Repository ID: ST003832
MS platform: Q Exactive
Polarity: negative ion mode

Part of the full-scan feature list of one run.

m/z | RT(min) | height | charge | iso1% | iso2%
379.033 | 4.05 | 7.1e4 | - | - | -
842.564 | 4.06 | 8.5e4 | - | - | -
371.801 | 4.06 | 6.4e4 | - | - | -
822.583 | 4.06 | 5.4e4 | - | - | -
142.999 | 4.08 | 2.7e5 | - | - | -
179.055 | 4.08 | 1.6e5 | - | - | -
208.885 | 4.08 | 1.2e5 | - | - | -
119.952 | 4.08 | 1.0e5 | - | - | -
495.097 | 4.08 | 5.9e4 | - | - | -
219.015 | 4.11 | 3.4e5 | - | - | -
115.999 | 4.11 | 1.5e5 | - | - | -
153.991 | 4.11 | 9.0e4 | - | - | -
607.095 | 4.11 | 6.5e4 | - | - | -
203.037 | 4.11 | 5.1e4 | - | - | -
157.015 | 4.13 | 1.3e5 | - | - | -
178.874 | 4.13 | 5.3e4 | - | - | -
505.101 | 4.15 | 1.7e5 | 1 | 23 | -
655.137 | 4.15 | 5.0e4 | - | - | -
393.049 | 4.16 | 5.8e5 | 1 | 15 | -
312.732 | 4.16 | 3.6e5 | - | - | -
314.729 | 4.16 | 2.8e5 | - | - | -
310.734 | 4.16 | 2.2e5 | - | - | -
365.080 | 4.16 | 1.8e5 | - | - | -
392.053 | 4.16 | 1.7e5 | - | - | -
215.068 | 4.16 | 1.3e5 | - | - | -
409.027 | 4.16 | 1.1e5 | - | - | -
316.727 | 4.16 | 9.9e4 | - | - | -
401.665 | 4.16 | 9.3e4 | - | - | -
554.091 | 4.16 | 9.0e4 | 1 | 13 | -
418.081 | 4.16 | 8.6e4 | - | - | -
178.045 | 4.16 | 6.6e4 | - | - | -
744.557 | 4.16 | 6.3e4 | - | - | -
116.986 | 4.16 | 6.0e4 | - | - | -
405.661 | 4.16 | 5.9e4 | - | - | -
191.011 | 4.16 | 5.8e4 | - | - | -
93.035 | 4.16 | 5.8e4 | - | - | -
103.032 | 4.16 | 5.8e4 | - | - | -
380.766 | 4.16 | 5.4e4 | - | - | -
764.529 | 4.16 | 5.2e4 | - | - | -
147.019 | 4.16 | 4.9e4 | - | - | -
469.699 | 4.16 | 4.8e4 | - | - | -
308.781 | 4.16 | 4.8e4 | - | - | -
403.663 | 4.18 | 7.6e4 | - | - | -
468.092 | 4.18 | 5.2e4 | - | - | -
143.035 | 4.18 | 5.8e4 | - | - | -
117.015 | 4.21 | 1.0e5 | - | - | -
75.026 | 4.23 | 1.1e5 | - | - | -
74.992 | 4.23 | 5.9e4 | - | - | -
154.088 | 4.23 | 5.6e4 | - | - | -
224.878 | 4.23 | 4.9e4 | - | - | -
313.038 | 4.26 | 5.3e5 | - | - | -
553.085 | 4.26 | 3.7e5 | - | - | -
74.001 | 4.26 | 1.8e5 | - | - | -
312.042 | 4.26 | 1.6e5 | - | - | -
681.098 | 4.26 | 1.3e5 | - | - | -
307.031 | 4.26 | 6.1e4 | - | - | -
214.036 | 4.26 | 6.0e4 | - | - | -
789.554 | 4.26 | 5.2e4 | - | - | -
129.059 | 4.26 | 5.2e4 | - | - | -
376.043 | 4.26 | 4.8e4 | - | - | -
281.249 | 4.28 | 1.0e5 | - | - | -
659.115 | 4.28 | 9.2e4 | - | - | -
575.070 | 4.28 | 6.6e4 | 1 | 18 | -
487.054 | 4.28 | 1.7e5 | - | - | -
481.101 | 4.28 | 1.3e5 | - | - | -
189.013 | 4.28 | 1.0e5 | - | - | -
552.089 | 4.28 | 1.0e5 | - | - | -
469.119 | 4.28 | 9.0e4 | - | - | -
189.073 | 4.28 | 7.4e4 | - | - | -
699.129 | 4.28 | 7.1e4 | - | - | -
172.026 | 4.28 | 6.6e4 | - | - | -
100.986 | 4.28 | 6.1e4 | - | - | -
254.031 | 4.28 | 5.8e4 | - | - | -
438.079 | 4.31 | 3.2e5 | 1 | 26 | -
125.900 | 4.31 | 3.1e5 | - | - | -
375.039 | 4.31 | 3.1e5 | - | - | -
221.801 | 4.31 | 2.8e5 | - | - | -
225.796 | 4.31 | 2.3e5 | - | - | -
312.732 | 4.31 | 2.1e5 | - | - | -
310.734 | 4.31 | 1.8e5 | - | - | -
72.017 | 4.31 | 1.6e5 | - | - | -
188.996 | 4.31 | 1.3e5 | - | - | -
418.032 | 4.31 | 1.1e5 | - | - | -
316.727 | 4.31 | 1.1e5 | - | - | -
432.119 | 4.31 | 1.0e5 | - | - | -
88.988 | 4.31 | 8.9e4 | - | - | -
400.998 | 4.31 | 8.8e4 | - | - | -
169.015 | 4.31 | 8.8e4 | - | - | -
115.071 | 4.31 | 7.9e4 | - | - | -
96.970 | 4.31 | 7.7e4 | - | - | -
420.033 | 4.31 | 7.1e4 | - | - | -
113.024 | 4.31 | 6.9e4 | - | - | -
153.991 | 4.31 | 6.1e4 | - | - | -
156.031 | 4.31 | 6.1e4 | - | - | -
174.041 | 4.31 | 5.8e4 | - | - | -
159.030 | 4.31 | 5.7e4 | - | - | -
217.016 | 4.31 | 5.1e4 | - | - | -
334.019 | 4.33 | 7.5e4 | - | - | -
398.897 | 4.33 | 8.9e4 | - | - | -
418.068 | 4.33 | 8.7e4 | - | - | -
303.054 | 4.33 | 7.6e4 | - | - | -
137.025 | 4.33 | 6.2e4 | - | - | -
485.039 | 4.33 | 5.9e4 | - | - | -
433.025 | 4.36 | 2.3e5 | - | - | -
329.013 | 4.36 | 1.5e5 | 1 | 22 | 17
309.964 | 4.36 | 9.9e4 | - | - | -
400.895 | 4.36 | 9.6e4 | - | - | -
269.031 | 4.36 | 6.6e4 | - | - | -
486.057 | 4.36 | 5.3e4 | - | - | -
325.005 | 4.36 | 5.1e4 | - | - | -
259.094 | 4.36 | 4.8e4 | - | - | -
477.053 | 4.37 | 3.4e5 | 1 | 22 | -
517.065 | 4.37 | 1.4e5 | - | - | -
466.089 | 4.37 | 7.3e4 | - | - | -
210.987 | 4.38 | 1.8e5 | - | - | -
89.002 | 4.38 | 1.3e5 | - | - | -
763.566 | 4.38 | 1.0e5 | - | - | -
314.041 | 4.38 | 8.6e4 | - | - | -
205.952 | 4.38 | 8.5e4 | - | - | -
257.029 | 4.38 | 6.8e4 | - | - | -
128.980 | 4.38 | 5.4e4 | - | - | -
307.762 | 4.38 | 4.8e4 | - | - | -
436.079 | 4.40 | 5.8e5 | - | - | -
405.049 | 4.40 | 4.9e5 | - | - | -
467.086 | 4.40 | 4.4e5 | - | - | -
349.059 | 4.40 | 4.0e5 | 1 | 11 | -
419.028 | 4.40 | 3.9e5 | - | - | -
218.104 | 4.40 | 3.8e5 | - | - | -
406.068 | 4.40 | 3.5e5 | - | - | -
376.058 | 4.40 | 3.4e5 | - | - | -
307.085 | 4.40 | 2.9e5 | 1 | 10 | -
435.060 | 4.40 | 2.8e5 | - | - | -
314.729 | 4.40 | 2.2e5 | - | - | -
335.080 | 4.40 | 1.9e5 | - | - | -
91.029 | 4.40 | 1.6e5 | - | - | -
89.047 | 4.40 | 1.4e5 | - | - | -
404.053 | 4.40 | 1.4e5 | - | - | -
182.991 | 4.40 | 1.3e5 | - | - | -
374.042 | 4.40 | 1.2e5 | - | - | -
437.040 | 4.40 | 1.0e5 | - | - | -
88.988 | 4.40 | 9.6e4 | - | - | -
110.976 | 4.40 | 8.9e4 | - | - | -
393.085 | 4.40 | 7.5e4 | - | - | -
152.981 | 4.40 | 7.3e4 | - | - | -
202.012 | 4.40 | 6.7e4 | - | - | -
465.069 | 4.40 | 6.5e4 | - | - | -
154.015 | 4.40 | 6.3e4 | - | - | -
275.058 | 4.40 | 6.2e4 | - | - | -
142.051 | 4.40 | 6.2e4 | - | - | -
300.988 | 4.40 | 5.5e4 | - | - | -
403.034 | 4.40 | 5.4e4 | - | - | -
566.091 | 4.40 | 5.4e4 | - | - | -
434.063 | 4.40 | 5.3e4 | - | - | -
407.862 | 4.40 | 5.1e4 | - | - | -
228.052 | 4.40 | 5.0e4 | - | - | -
275.041 | 4.40 | 4.8e4 | - | - | -
613.110 | 4.42 | 8.5e4 | - | - | -
87.009 | 4.43 | 3.9e5 | - | - | -
243.051 | 4.43 | 1.8e5 | - | - | -
136.033 | 4.43 | 7.7e4 | - | - | -
365.091 | 4.43 | 5.1e4 | - | - | -
287.041 | 4.45 | 5.3e5 | - | - | -
188.996 | 4.45 | 1.1e5 | - | - | -
422.076 | 4.45 | 9.2e4 | - | - | -
227.020 | 4.45 | 7.8e4 | - | - | -
154.088 | 4.45 | 5.9e4 | - | - | -
381.086 | 4.45 | 5.7e4 | - | - | -
147.019 | 4.45 | 4.9e4 | - | - | -
509.079 | 4.47 | 2.9e5 | - | - | -
223.035 | 4.48 | 2.4e5 | - | - | -
885.557 | 4.48 | 1.5e5 | 1 | 63 | -
117.024 | 4.48 | 1.4e5 | - | - | -
378.074 | 4.48 | 1.0e5 | - | - | -
180.990 | 4.48 | 8.8e4 | - | - | -
135.057 | 4.48 | 5.0e4 | - | - | -
419.065 | 4.50 | 3.2e5 | - | - | -
423.048 | 4.50 | 1.9e5 | - | - | -
382.035 | 4.50 | 1.8e5 | - | - | -
333.028 | 4.50 | 1.7e5 | - | - | -
565.088 | 4.50 | 1.5e5 | - | - | -
117.053 | 4.50 | 1.4e5 | - | - | -
599.093 | 4.50 | 1.4e5 | 1 | 38 | -
170.092 | 4.50 | 1.1e5 | - | - | -
335.063 | 4.50 | 9.6e4 | - | - | -
88.988 | 4.50 | 9.2e4 | - | - | -
722.517 | 4.50 | 7.9e4 | - | - | -
406.994 | 4.50 | 7.2e4 | - | - | -
332.032 | 4.50 | 7.0e4 | - | - | -
306.089 | 4.50 | 6.9e4 | - | - | -
214.036 | 4.50 | 6.4e4 | - | - | -
189.072 | 4.50 | 6.3e4 | - | - | -
176.029 | 4.50 | 6.2e4 | - | - | -
564.091 | 4.50 | 6.2e4 | - | - | -
137.036 | 4.50 | 5.4e4 | - | - | -
455.015 | 4.50 | 5.2e4 | - | - | -
334.084 | 4.50 | 5.1e4 | - | - | -
379.070 | 4.52 | 3.5e5 | 1 | 19 | -
261.043 | 4.52 | 5.0e4 | - | - | -
173.096 | 4.53 | 2.1e5 | - | - | -
89.021 | 4.53 | 1.5e5 | - | - | -
130.051 | 4.53 | 1.1e5 | - | - | -
288.045 | 4.53 | 1.0e5 | - | - | -
253.020 | 4.53 | 8.2e4 | - | - | -
129.014 | 4.53 | 8.0e4 | - | - | -
510.082 | 4.53 | 7.0e4 | - | - | -
744.558 | 4.53 | 6.1e4 | - | - | -
146.025 | 4.53 | 5.4e4 | - | - | -
142.051 | 4.53 | 5.2e4 | - | - | -
311.962 | 4.53 | 5.0e4 | - | - | -
695.115 | 4.55 | 5.7e4 | - | - | -
445.074 | 4.57 | 2.1e5 | - | - | -
281.249 | 4.57 | 1.2e5 | - | - | -
256.237 | 4.57 | 1.1e5 | - | - | -
182.992 | 4.58 | 8.9e4 | - | - | -
549.090 | 4.58 | 8.0e4 | - | - | -
143.072 | 4.58 | 7.1e4 | - | - | -
361.040 | 4.58 | 5.6e4 | - | - | -
385.063 | 4.58 | 5.0e4 | - | - | -
188.935 | 4.58 | 5.0e4 | - | - | -
465.051 | 4.60 | 5.3e5 | - | - | -
405.085 | 4.60 | 1.4e5 | - | - | -
396.052 | 4.60 | 1.1e5 | - | - | -
792.545 | 4.60 | 9.2e4 | - | - | -
156.076 | 4.60 | 7.7e4 | - | - | -
842.561 | 4.60 | 7.7e4 | - | - | -
113.024 | 4.60 | 7.3e4 | - | - | -
436.055 | 4.60 | 6.8e4 | - | - | -
621.077 | 4.60 | 6.7e4 | - | - | -
89.022 | 4.63 | 1.1e5 | - | - | -
407.029 | 4.63 | 7.1e4 | - | - | -
143.035 | 4.63 | 5.0e4 | - | - | -
420.060 | 4.65 | 1.5e5 | - | - | -
365.054 | 4.65 | 1.4e5 | - | - | -
376.070 | 4.65 | 1.0e5 | - | - | -
408.097 | 4.65 | 4.0e5 | - | - | -
221.801 | 4.65 | 2.5e5 | - | - | -
243.012 | 4.65 | 1.6e5 | - | - | -
466.054 | 4.65 | 1.0e5 | - | - | -
129.014 | 4.65 | 1.0e5 | - | - | -
348.063 | 4.65 | 8.8e4 | - | - | -
88.988 | 4.65 | 8.8e4 | - | - | -
818.559 | 4.65 | 7.0e4 | - | - | -
742.543 | 4.65 | 6.6e4 | - | - | -
186.041 | 4.65 | 5.8e4 | - | - | -
425.058 | 4.65 | 5.5e4 | - | - | -
202.036 | 4.65 | 5.3e4 | - | - | -
227.794 | 4.65 | 5.1e4 | - | - | -
403.663 | 4.65 | 5.0e4 | - | - | -
407.100 | 4.68 | 1.0e5 | - | - | -
116.986 | 4.68 | 8.3e4 | - | - | -
481.024 | 4.68 | 6.7e4 | - | - | -
250.057 | 4.68 | 6.1e4 | - | - | -
449.075 | 4.68 | 6.0e4 | - | - | -
318.053 | 4.68 | 5.6e4 | - | - | -
137.036 | 4.70 | 6.6e4 | - | - | -
789.554 | 4.70 | 5.7e4 | - | - | -
174.041 | 4.70 | 5.4e4 | - | - | -
101.036 | 4.73 | 9.1e4 | - | - | -
677.048 | 4.73 | 7.4e4 | - | - | -
100.041 | 4.73 | 6.8e4 | - | - | -
191.029 | 4.73 | 6.5e4 | - | - | -
231.063 | 4.73 | 5.9e4 | - | - | -
842.562 | 4.73 | 5.0e4 | - | - | -
205.160 | 4.75 | 8.2e4 | - | - | -
473.037 | 4.75 | 7.2e4 | - | - | -
117.053 | 4.75 | 6.9e4 | - | - | -
130.993 | 4.75 | 5.1e4 | - | - | -
331.030 | 4.75 | 4.8e4 | - | - | -
245.031 | 4.77 | 3.4e5 | 1 | 14 | -
346.059 | 4.77 | 2.7e5 | - | - | -
330.028 | 4.77 | 1.1e5 | - | - | -
469.119 | 4.77 | 8.8e4 | 1 | 26 | -
224.032 | 4.77 | 7.0e4 | - | - | -
433.081 | 4.77 | 5.3e4 | - | - | -
345.064 | 4.78 | 2.2e5 | - | - | -
129.015 | 4.78 | 1.1e5 | - | - | -
453.107 | 4.78 | 8.9e4 | - | - | -
436.092 | 4.78 | 8.0e4 | - | - | -
191.039 | 4.78 | 5.6e4 | - | - | -
229.036 | 4.78 | 4.9e4 | - | - | -
105.019 | 4.80 | 3.2e5 | - | - | -
192.049 | 4.80 | 1.4e5 | - | - | -
709.074 | 4.80 | 5.9e4 | - | - | -
89.003 | 4.80 | 4.7e4 | - | - | -
259.066 | 4.82 | 8.1e4 | - | - | -
154.088 | 4.82 | 5.7e4 | - | - | -
72.017 | 4.82 | 5.4e4 | - | - | -
653.102 | 4.84 | 1.0e5 | - | - | -
319.049 | 4.85 | 2.6e5 | - | - | -
249.026 | 4.85 | 1.4e5 | - | - | -
129.015 | 4.85 | 1.0e5 | - | - | -
318.048 | 4.85 | 5.9e4 | - | - | -
228.052 | 4.85 | 4.9e4 | - | - | -
158.994 | 4.85 | 4.9e4 | - | - | -
270.062 | 4.85 | 4.8e4 | - | - | -
345.028 | 4.87 | 5.6e5 | - | - | -
337.907 | 4.87 | 1.1e5 | - | - | -
428.069 | 4.87 | 6.6e4 | - | - | -
367.053 | 4.87 | 4.3e5 | 1 | 16 | -
245.078 | 4.87 | 6.5e4 | - | - | -
91.040 | 4.90 | 3.2e5 | - | - | -
841.157 | 4.90 | 1.1e5 | - | - | -
901.176 | 4.90 | 8.7e4 | - | - | -
347.063 | 4.90 | 5.4e4 | - | - | -
840.160 | 4.90 | 5.1e4 | - | - | -
98.025 | 4.92 | 2.1e5 | - | - | -
117.037 | 4.92 | 9.2e4 | - | - | -
915.192 | 4.92 | 8.3e4 | - | - | -
219.051 | 4.92 | 5.4e4 | - | - | -
137.105 | 4.95 | 5.5e5 | - | - | -
191.011 | 4.95 | 1.1e5 | - | - | -
169.099 | 4.97 | 9.1e4 | - | - | -
288.976 | 4.97 | 5.6e4 | - | - | -
380.037 | 4.97 | 5.2e4 | - | - | -
435.040 | 5.00 | 1.0e5 | - | - | -
371.975 | 5.00 | 5.3e4 | - | - | -
171.078 | 5.02 | 2.0e5 | - | - | -
551.106 | 5.02 | 7.6e4 | - | - | -
110.025 | 5.05 | 2.1e5 | - | - | -
172.958 | 5.05 | 6.7e4 | - | - | -
146.046 | 5.07 | 2.6e5 | - | - | -
128.981 | 5.07 | 7.8e4 | - | - | -
160.062 | 5.07 | 7.2e4 | - | - | -
93.035 | 5.07 | 5.7e4 | - | - | -
254.249 | 5.07 | 5.6e4 | - | - | -
272.042 | 5.07 | 4.7e4 | - | - | -
223.799 | 5.10 | 6.2e5 | - | - | -
221.801 | 5.10 | 4.5e5 | - | - | -
225.796 | 5.10 | 3.2e5 | - | - | -
125.900 | 5.10 | 3.1e5 | - | - | -
294.994 | 5.10 | 3.0e5 | - | - | -
312.732 | 5.10 | 2.5e5 | - | - | -
132.868 | 5.10 | 2.0e5 | - | - | -
314.729 | 5.10 | 2.0e5 | - | - | -
347.042 | 5.10 | 1.9e5 | - | - | -
344.032 | 5.10 | 1.6e5 | - | - | -
191.013 | 5.10 | 1.4e5 | - | - | -
310.734 | 5.10 | 1.3e5 | - | - | -
305.764 | 5.10 | 1.1e5 | - | - | -
130.051 | 5.10 | 9.9e4 | - | - | -
191.029 | 5.10 | 9.2e4 | - | - | -
227.794 | 5.10 | 8.9e4 | - | - | -
134.865 | 5.10 | 8.6e4 | - | - | -
383.699 | 5.10 | 7.8e4 | - | - | -
401.665 | 5.10 | 7.3e4 | - | - | -
403.663 | 5.10 | 5.2e4 | - | - | -
94.030 | 5.10 | 4.9e4 | - | - | -
148.034 | 5.15 | 5.6e4 | - | - | -
372.972 | 5.17 | 1.9e5 | - | - | -
236.005 | 5.17 | 1.7e5 | - | - | -
291.053 | 5.17 | 9.8e4 | - | - | -
128.981 | 5.17 | 7.9e4 | - | - | -
316.728 | 5.17 | 7.0e4 | - | - | -
143.035 | 5.17 | 6.3e4 | - | - | -
130.993 | 5.17 | 6.2e4 | - | - | -
131.935 | 5.17 | 5.0e4 | - | - | -
114.020 | 5.20 | 3.7e5 | - | - | -
101.061 | 5.20 | 8.9e4 | - | - | -
134.865 | 5.20 | 8.4e4 | - | - | -
190.951 | 5.20 | 6.6e4 | - | - | -
88.041 | 5.20 | 6.0e4 | - | - | -
431.063 | 5.22 | 5.3e4 | - | - | -
103.040 | 5.22 | 5.3e4 | - | - | -
129.015 | 5.25 | 1.4e5 | - | - | -
191.011 | 5.25 | 1.3e5 | - | - | -
145.034 | 5.25 | 8.9e4 | - | - | -
157.051 | 5.25 | 4.7e4 | - | - | -
126.020 | 5.27 | 1.0e5 | - | - | -
346.031 | 5.27 | 7.5e4 | - | - | -
179.057 | 5.27 | 6.9e4 | - | - | -
294.766 | 5.29 | 1.7e5 | - | - | -
385.697 | 5.29 | 4.8e4 | - | - | -
221.801 | 5.30 | 3.5e5 | - | - | -
361.023 | 5.30 | 1.1e5 | - | - | -
398.059 | 5.30 | 1.0e5 | - | - | -
274.021 | 5.30 | 6.6e4 | - | - | -
296.799 | 5.30 | 6.6e4 | - | - | -
136.863 | 5.30 | 5.3e4 | - | - | -
317.033 | 5.30 | 5.3e4 | - | - | -
238.979 | 5.30 | 4.8e4 | - | - | -
96.978 | 5.32 | 9.4e4 | - | - | -
130.051 | 5.32 | 6.8e4 | - | - | -
405.069 | 5.35 | 5.7e4 | - | - | -
697.130 | 5.37 | 6.2e4 | - | - | -
261.006 | 5.37 | 6.7e4 | - | - | -
109.041 | 5.37 | 6.1e4 | - | - | -
343.053 | 5.37 | 5.7e4 | - | - | -
119.035 | 5.37 | 5.2e4 | - | - | -
447.096 | 5.39 | 5.7e4 | - | - | -
129.014 | 5.40 | 1.5e5 | - | - | -
623.092 | 5.40 | 8.0e4 | - | - | -
100.986 | 5.40 | 7.3e4 | - | - | -
142.051 | 5.40 | 5.9e4 | - | - | -
433.080 | 5.40 | 4.9e4 | - | - | -
370.063 | 5.40 | 4.8e4 | - | - | -
191.089 | 5.42 | 8.2e4 | - | - | -
305.033 | 5.42 | 7.5e4 | - | - | -
104.035 | 5.42 | 6.8e4 | - | - | -
855.172 | 5.42 | 6.7e4 | - | - | -
224.878 | 5.42 | 6.3e4 | - | - | -
